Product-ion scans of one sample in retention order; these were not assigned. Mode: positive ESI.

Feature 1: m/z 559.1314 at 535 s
mz: [559.1308,301.0575,357.0692,223.0620,225.0412,225.0629,287.0028,300.0651,224.0642,299.0619,356.0710,355.0683,227.0347,358.0669]
y: [100.00,14.32,13.72,12.09,11.63,10.06,7.84,7.58,7.12,7.12,6.60,6.21,5.49,5.29]

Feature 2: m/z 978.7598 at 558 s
mz: [306.2791,575.5027,304.2651,282.2804,308.2938,576.5098,577.5188,599.5051,307.2819,782.5699,573.4896,600.5018,309.2967,574.4941,723.5036,783.5702,263.2363,402.2441]
y: [100.00,42.97,29.98,29.64,25.78,23.52,23.40,23.25,17.33,14.99,14.60,8.84,8.53,7.80,7.26,7.03,6.99,6.26]

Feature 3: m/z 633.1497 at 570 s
mz: [633.1502,357.0684,301.0624,299.0607,223.0642,355.0710,225.0634,356.0708,361.0287,358.0735,224.0642,287.0094,300.0647,373.0987,225.0442,226.0433,285.0205,227.0428]
y: [100.00,16.27,10.74,9.83,7.81,6.62,6.37,6.37,5.95,5.09,4.95,4.82,4.60,4.60,3.96,3.96,3.74,2.74]

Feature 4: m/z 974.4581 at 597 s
mz: [305.9801,974.4614,306.2780,575.5038,306.9805,304.2608,308.2955,282.2796,573.4911,576.5108,402.2403,595.4749,648.2396,872.5334,599.5003,577.5189,104.1072,693.4570]
y: [100.00,77.00,46.58,32.23,26.54,16.81,15.22,14.45,12.87,10.11,9.20,8.76,8.67,8.33,8.28,8.04,8.00,7.81]

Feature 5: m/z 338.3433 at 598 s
mz: [184.0731,264.2680,125.0005,265.2707,82.0652,228.2344,321.3156]
y: [100.00,60.21,13.54,7.61,6.73,6.20,5.52]

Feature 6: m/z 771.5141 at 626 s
mz: [195.0032,184.0730,771.5132,577.5170,359.2541,694.5374,164.0076,176.9901,768.4957,185.0772,485.2587,578.5250,631.5643,107.0824,360.2601,599.5015]
y: [100.00,75.63,26.54,17.60,10.50,10.01,6.40,5.49,5.49,5.11,4.79,4.68,4.36,4.25,4.20,4.20]

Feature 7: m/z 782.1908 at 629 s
mz: [184.0730,782.1900,185.0764,146.9815,599.4976,778.5361,357.0652,355.0731,723.4950,779.5396,356.0734,373.0998,125.0009]
y: [100.00,23.85,7.35,4.76,3.98,3.86,3.66,3.37,2.95,2.58,2.22,2.09,2.05]

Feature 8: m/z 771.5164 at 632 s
mz: [195.0026,184.0734,385.2748,635.5038,771.5142,578.5280,577.5191,388.2623,627.5288,159.1169,386.2767,635.4362,599.4987]
y: [100.00,46.85,38.77,33.23,21.07,12.96,11.68,6.82,6.21,5.81,5.81,5.54,5.40]

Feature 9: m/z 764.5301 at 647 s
mz: [184.0735,623.5026,624.5032,185.0771,339.2878,762.5452,625.5087,709.4725,761.5882,164.0069,95.0862]
y: [100.00,27.37,12.51,9.77,9.72,8.78,5.09,3.97,3.66,2.14,2.12]

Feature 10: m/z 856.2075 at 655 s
mz: [184.0734,856.2089,357.0676,356.0711,355.0684,358.0708,299.0641,359.0282,854.5702,361.0262,360.0302,372.1021,185.0771,301.0604,223.0627,373.0937,300.0634,371.1050]
y: [100.00,54.93,17.36,12.05,11.76,9.17,7.99,7.10,7.10,7.08,6.73,6.35,6.24,6.22,6.19,6.19,6.00,5.76]

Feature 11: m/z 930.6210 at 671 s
mz: [930.6197,200.1241,928.1503,533.3272,928.4449,307.2590,707.4241,823.5323]
y: [100.00,3.91,3.91,3.22,3.18,3.10,3.10,3.10]

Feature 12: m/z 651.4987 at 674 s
mz: [651.4991,648.4457,649.4507]
y: [100.00,7.75,4.99]

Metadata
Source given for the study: food metagenome
Instrument: maXis
Material: food and beverage
Method: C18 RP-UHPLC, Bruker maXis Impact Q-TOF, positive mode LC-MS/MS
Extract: ethanol
Dataset: Global Foodomics dataset 3500
Repository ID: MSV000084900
